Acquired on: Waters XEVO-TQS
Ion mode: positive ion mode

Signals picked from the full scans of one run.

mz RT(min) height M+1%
191.931 20.25 5.6e6 -
313.054 20.25 5.6e6 -
243.275 20.30 6.5e6 -
243.339 20.46 6.1e6 -
59.979 20.46 5.8e6 -
121.890 20.52 8.3e6 -
121.826 20.52 7.8e6 -
210.112 20.52 5.3e6 -
278.741 20.57 7.8e6 -
121.762 20.57 7.4e6 -
217.155 20.57 5.3e6 -
122.211 20.62 8.5e6 -
122.275 20.62 8.4e6 -
113.951 20.62 5.5e6 -
131.686 20.62 5.5e6 -
123.939 20.67 1.7e7 -
192.187 20.67 5.8e6 -
209.984 20.73 5.6e6 -
206.975 20.78 6.2e6 -
124.323 20.88 1.4e7 -
279.253 20.88 7.8e6 -
101.915 20.94 5.6e6 -
124.451 20.99 5.5e6 -
191.995 20.99 5.3e6 -
242.954 21.04 6.4e6 -
242.826 21.04 6.4e6 -
160.112 21.10 5.7e6 -
145.963 21.15 5.6e6 -
225.669 21.20 9.0e6 -
210.176 21.20 5.8e6 -
140.905 21.31 5.4e6 -
181.815 21.36 6.2e6 -
102.043 21.36 6.1e6 -
131.750 21.57 5.3e6 -
184.760 21.62 5.3e6 -
333.603 21.68 5.7e6 -
150.317 21.68 5.3e6 -
121.698 21.73 6.7e6 -
184.376 21.83 5.4e6 -
123.619 21.89 6.4e6 -
